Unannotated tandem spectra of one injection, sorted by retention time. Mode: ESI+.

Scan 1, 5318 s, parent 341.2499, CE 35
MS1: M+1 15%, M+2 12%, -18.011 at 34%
123.0693   2.5
135.0414   2.8
136.8181   1.6
161.0448   1.4
164.9460   1.0
169.0355   1.4
174.8116   1.6
184.9393   1.5
247.2625   2.4
249.0578   2.9
283.2568   1.2
297.2551   2.4
301.1875   2.3
302.1652   3.1
307.2535   3.6
324.3332   24.2
325.3113   100.0
333.8878   1.8

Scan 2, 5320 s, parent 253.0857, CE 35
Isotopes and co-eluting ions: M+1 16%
129.0075   12.0
137.0807   6.0
151.0482   100.0
151.9784   10.7
165.1481   4.1
166.2176   3.8
167.1647   7.9
169.1767   11.0
177.0241   5.0
179.0184   6.6
185.0541   6.3
192.9949   9.3
195.1040   10.5
197.1001   17.8
207.1283   7.1
209.0973   3.7
211.9767   8.7
224.1605   6.0
225.2182   14.8
235.2203   58.2
236.1722   3.7
238.1374   21.3

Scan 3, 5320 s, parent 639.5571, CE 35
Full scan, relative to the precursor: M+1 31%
205.0561   7.1
369.3782   22.3
386.4729   8.4
387.2115   17.8
388.6518   13.0
389.4189   45.8
396.9578   7.7
405.6950   10.9
407.1102   29.5
481.4927   8.5
537.4662   7.9
550.5994   7.6
565.3217   9.6
579.4648   10.5
581.4911   7.9
593.2047   17.9
595.1268   7.6
611.0744   8.2
611.6874   8.8
620.8741   33.7
621.5300   100.0
622.5320   20.6

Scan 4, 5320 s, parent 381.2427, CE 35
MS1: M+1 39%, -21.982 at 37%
203.2082   1.2
211.0874   1.2
229.2720   1.1
230.2334   1.4
249.2979   1.1
251.1156   1.2
262.9943   1.2
267.1619   1.6
273.9341   1.3
281.3164   2.2
305.3159   1.1
319.3978   3.0
321.2392   5.5
323.3290   6.7
335.2869   5.7
336.1633   1.5
337.2695   1.6
340.0108   5.2
357.4315   2.3
363.2137   100.0
371.1981   3.0
372.2256   6.9

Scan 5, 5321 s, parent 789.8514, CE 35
441.7910   10.8
468.5159   12.2
528.3697   9.5
535.8859   24.7
589.5938   11.0
601.7986   18.8
625.5714   11.7
630.0825   21.4
691.7623   10.1
698.6498   11.4
699.4359   10.4
708.7923   11.1
729.7791   9.5
733.3352   13.5
743.7159   22.8
747.0347   12.0
753.0244   13.8
753.8508   20.0
771.5555   100.0
772.6854   36.4
777.8059   14.5
787.9278   12.2

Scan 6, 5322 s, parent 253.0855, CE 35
109.0527   3.4
123.1049   10.0
129.0696   10.1
132.9963   3.2
141.0024   4.3
150.9444   100.0
154.8220   4.0
164.9744   5.3
169.0763   5.8
174.9356   6.0
179.1203   7.1
193.1194   3.4
197.1474   13.2
198.0570   5.3
207.2015   4.8
211.0424   8.6
212.1636   11.3
217.0782   9.9
225.2080   26.7
235.1742   61.9
238.1500   17.4
239.1069   3.1

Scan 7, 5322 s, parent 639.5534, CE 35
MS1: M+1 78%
205.0978   7.4
219.0975   9.2
295.0552   6.5
312.6893   7.6
347.2635   6.3
369.3469   12.0
371.2466   13.6
387.2406   22.4
389.4115   33.4
406.4548   41.4
407.2947   5.5
479.7837   6.1
533.4296   7.5
579.5278   10.5
595.5106   6.3
601.9947   5.4
611.6063   15.0
620.7641   28.5
621.5681   100.0
622.3638   19.1
623.8854   6.0
630.7591   6.1

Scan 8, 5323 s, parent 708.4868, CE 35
265.0640   3.1
277.3257   5.4
299.2081   4.0
321.1257   8.9
352.8357   2.8
397.3051   3.1
409.9660   3.3
418.6647   2.4
421.4284   2.5
427.1049   4.2
535.7122   4.8
559.5441   3.2
579.1689   10.0
603.4366   2.9
647.5290   5.7
649.5847   3.8
661.6827   4.3
663.3610   7.7
677.4822   2.5
690.6102   30.9
691.4122   100.0
693.7203   3.3

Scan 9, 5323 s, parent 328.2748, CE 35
97.0801   2.2
111.1438   3.3
116.9867   2.2
128.9645   5.5
143.0757   3.6
155.0483   3.1
158.0710   2.6
213.1303   3.6
214.1649   5.9
216.0230   3.0
228.1726   3.3
230.0972   4.3
234.1465   5.5
249.2124   4.0
250.2353   6.9
252.1174   2.8
282.3237   5.1
291.3193   3.2
292.2662   5.9
297.2453   2.9
309.2774   34.5
310.2606   100.0

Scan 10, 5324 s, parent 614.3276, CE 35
363.2548   25.2
390.1929   30.1
409.3859   13.1
411.3642   11.3
425.4482   16.8
482.3717   11.5
508.3092   15.0
531.5359   11.9
553.3802   14.4
555.6068   21.6
556.5055   28.9
560.5930   13.8
567.4743   66.3
568.8059   14.5
569.5724   15.3
570.5488   10.7
578.3670   19.8
582.9276   20.6
586.0558   18.3
595.4935   87.5
596.4662   100.0
604.4072   15.3

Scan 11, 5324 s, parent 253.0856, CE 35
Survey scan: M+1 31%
123.0451   8.2
128.8937   17.2
139.0971   5.3
150.9338   100.0
152.0565   6.1
159.0671   5.5
175.1089   10.2
177.0042   5.7
179.0049   5.7
185.0508   4.9
189.1811   5.1
193.0841   15.6
195.0637   13.7
197.1175   18.0
207.2248   5.5
209.1219   5.3
211.1359   14.0
212.0505   8.6
217.1547   15.7
225.2228   12.9
235.1394   51.4
238.0643   23.3

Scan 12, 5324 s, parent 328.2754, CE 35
96.8970   2.1
129.0290   5.6
143.0732   3.0
143.9711   2.3
154.9758   4.1
213.0784   3.2
214.1274   4.4
216.1978   2.4
227.2568   3.6
228.1899   4.3
233.0192   2.1
234.2385   2.7
249.1302   4.3
250.2214   6.5
252.1376   2.3
282.2865   5.7
286.8775   2.1
292.2360   4.5
297.2811   3.6
299.1119   2.4
309.2513   30.7
310.2538   100.0

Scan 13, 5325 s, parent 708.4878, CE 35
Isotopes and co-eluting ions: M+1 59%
220.9677   1.8
233.1573   3.3
265.1785   5.4
277.1993   7.4
303.3290   2.4
321.1924   3.7
353.0646   2.8
393.6533   1.6
397.1896   4.0
435.0862   3.1
455.2502   2.2
535.1050   2.0
579.0976   2.7
631.4907   1.7
644.4080   1.7
647.5111   4.0
661.7147   2.6
663.5939   4.3
666.1519   2.4
673.0920   3.9
689.3525   5.5
691.2999   100.0

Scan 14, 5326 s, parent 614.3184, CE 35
295.2492   19.9
335.3780   13.2
360.8168   13.5
374.1890   20.7
375.1278   18.1
382.1167   17.0
409.3726   15.4
423.3732   15.1
425.3354   14.5
500.4970   19.0
509.4414   13.2
525.7510   23.6
527.2607   13.5
547.6143   13.9
555.4722   14.8
567.7717   15.4
573.2921   14.5
577.8580   20.6
578.7823   26.3
595.7142   100.0
596.3963   54.6
597.1767   52.4

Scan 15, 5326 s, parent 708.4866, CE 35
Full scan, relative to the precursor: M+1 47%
233.2403   3.3
234.9973   2.4
265.2155   4.3
277.1769   13.3
309.1439   4.0
321.2184   3.7
353.2361   3.7
383.4241   1.8
397.1072   2.8
441.3502   3.3
453.0173   1.8
559.2103   1.9
579.3253   2.7
603.3411   7.7
647.1675   5.1
649.3710   2.5
666.9481   2.2
676.8864   4.0
684.8128   2.3
689.5095   6.1
690.8009   19.0
691.4056   100.0

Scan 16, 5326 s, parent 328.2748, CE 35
94.9842   2.2
97.0242   2.9
129.0011   4.1
131.1110   2.1
143.1174   3.8
155.0805   2.6
169.0660   2.3
213.0753   3.3
214.1152   3.1
216.0255   3.7
227.1947   2.7
228.1913   3.6
230.0821   2.1
234.1630   4.6
249.1909   5.2
250.1796   6.1
282.2986   6.3
291.3521   2.4
292.2256   5.7
297.3620   2.4
309.2304   32.0
310.2856   100.0

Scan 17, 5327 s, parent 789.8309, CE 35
264.9941   7.4
313.3120   12.7
476.2137   7.4
491.3210   9.8
521.6127   14.1
532.8619   7.0
547.3099   7.8
551.3392   12.9
572.4608   9.3
611.3798   7.9
613.8040   10.4
666.7343   11.5
700.4449   9.8
728.6695   10.1
729.7531   12.5
733.6651   29.2
743.0179   12.1
754.7212   9.2
770.5822   6.9
771.7490   100.0
772.5805   13.9
781.7466   16.1

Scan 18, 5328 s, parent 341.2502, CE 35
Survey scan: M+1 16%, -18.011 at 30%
121.1053   1.7
135.0803   2.3
142.9492   1.9
149.0983   1.5
157.1103   2.6
159.1329   1.2
169.1230   1.8
173.0463   3.1
183.0796   1.6
187.1664   1.8
245.2395   1.2
247.2928   3.3
295.3195   1.3
299.2488   1.1
305.3805   4.2
313.2215   1.3
323.2611   100.0

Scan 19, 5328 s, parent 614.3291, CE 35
279.1782   11.7
309.2512   10.6
402.8705   10.6
419.6797   13.2
508.9289   14.1
511.3975   15.1
519.6857   15.5
525.0388   13.0
539.6823   18.7
555.4130   25.9
567.7181   36.4
568.5394   46.3
569.5178   11.3
570.7448   16.0
573.5413   14.4
579.2081   13.2
586.9084   10.7
591.0355   15.6
596.0082   100.0
596.7719   13.8
604.7651   12.9
606.2839   17.1

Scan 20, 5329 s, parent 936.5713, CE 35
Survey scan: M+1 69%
309.3036   9.0
353.2258   8.7
415.2012   7.0
549.2018   6.5
551.1693   7.6
591.4718   11.2
607.4555   4.4
617.5477   6.0
636.8813   4.8
735.5329   9.7
771.5618   4.4
772.5400   4.9
813.0916   5.1
830.5368   6.1
857.4712   5.4
878.7693   4.6
882.4147   7.7
908.9819   4.8
912.7576   13.6
917.7530   18.5
919.2039   100.0
926.9766   7.2

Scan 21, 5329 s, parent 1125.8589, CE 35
535.4724   57.5
769.4683   47.7
813.0017   34.4
836.1265   87.1
843.8337   49.1
845.7067   34.4
885.4691   100.0
938.1808   15.3
939.7418   43.6
992.9558   76.9
1056.6147   19.0
1064.4246   74.5
1080.8208   31.1
1087.3291   20.0
1089.7214   29.3
1105.6809   63.7
1107.8995   98.3
1116.1257   52.5

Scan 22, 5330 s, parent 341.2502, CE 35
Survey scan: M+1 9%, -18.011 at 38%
106.9378   1.2
121.1397   2.7
135.1275   2.6
143.1083   1.2
145.0753   1.2
149.1496   1.0
157.0502   1.9
159.1073   1.5
168.9833   1.7
172.9472   3.0
177.1314   1.1
183.0565   1.6
187.1323   1.7
245.2620   1.8
295.2634   1.7
299.2302   2.8
305.3637   4.8
313.3139   1.2
323.2736   100.0

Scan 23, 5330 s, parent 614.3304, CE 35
237.2480   10.3
328.3222   18.4
340.3297   11.8
369.4114   19.2
383.2753   16.5
387.2971   20.0
397.4419   13.5
441.4529   12.2
455.2424   16.5
479.5020   12.4
509.5228   16.0
548.0008   20.3
551.3211   13.7
555.5571   29.7
560.3643   12.6
567.4412   57.8
568.2980   38.7
585.7858   13.2
595.5592   100.0
596.3462   77.1
597.1782   55.2
604.9725   10.4

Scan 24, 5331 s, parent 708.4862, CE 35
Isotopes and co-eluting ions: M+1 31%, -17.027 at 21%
220.8820   2.9
277.3058   7.5
278.3358   2.0
279.3083   4.2
303.3354   4.7
309.0932   3.3
321.1728   5.5
353.2641   4.8
397.2669   3.0
534.8124   2.3
535.5136   2.0
579.3996   5.0
580.3010   3.0
603.3911   4.1
608.0137   2.1
647.4028   4.5
648.4741   2.9
649.4677   2.2
662.7696   2.8
663.5293   4.9
691.2916   100.0
692.4062   56.5

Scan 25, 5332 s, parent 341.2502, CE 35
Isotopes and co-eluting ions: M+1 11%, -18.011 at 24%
107.1176   1.1
109.1152   1.1
121.0665   1.9
133.0161   1.0
135.0994   2.5
143.0122   2.1
157.0370   1.7
158.9251   1.3
169.0734   1.9
173.0848   3.4
183.1092   1.3
187.0018   2.2
223.1776   1.5
245.2406   1.4
295.2456   2.1
299.2453   1.4
305.2085   3.7
323.2790   100.0
324.3992   1.0

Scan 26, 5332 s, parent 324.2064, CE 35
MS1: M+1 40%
184.0988   1.1
212.1346   4.3
268.1562   100.0
306.2122   1.5

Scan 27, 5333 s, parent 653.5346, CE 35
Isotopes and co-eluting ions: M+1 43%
407.1508   1.7
411.3358   2.1
413.4172   1.7
443.4321   4.1
474.0353   3.2
481.2639   1.8
485.4558   3.6
534.4551   1.9
563.4918   2.3
575.7545   2.1
579.7841   1.9
580.5339   3.2
593.5137   2.0
595.4000   3.0
599.5415   2.3
611.4335   2.1
623.4538   1.9
625.6257   2.6
634.8808   16.9
635.6369   100.0
636.5499   2.0
639.8958   4.8

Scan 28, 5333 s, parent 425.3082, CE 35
219.1104   5.6
237.1940   7.3
253.0506   10.8
267.0374   5.6
326.8202   7.9
331.2116   14.0
337.2302   12.2
351.2496   8.6
365.1382   40.6
366.2806   9.1
367.3051   10.6
377.1854   14.8
381.4555   11.0
383.7610   12.2
389.3417   10.2
394.4291   5.7
397.1501   6.9
406.1476   19.2
407.2328   100.0
408.3814   14.1
412.9356   7.1
416.2396   5.7

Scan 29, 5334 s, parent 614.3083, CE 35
285.2734   10.9
295.1477   12.0
351.3680   8.4
385.4540   8.8
394.3657   7.8
439.2997   12.3
477.0028   13.2
520.1054   10.4
536.2990   8.6
539.3748   8.4
546.4023   11.4
558.3806   8.8
566.8928   9.6
567.6256   9.7
568.3598   13.6
570.1130   8.0
573.2497   23.4
577.9319   12.9
585.4532   14.6
591.8104   8.2
596.0939   100.0
597.5396   13.7

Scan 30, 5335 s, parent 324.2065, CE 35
212.1184   2.0
268.1867   100.0
306.3466   1.9

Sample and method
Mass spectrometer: LTQ-FT (Thermo Fisher Scientific)
Sample: blank or medium control
Project: LC-MS analysis of parsley
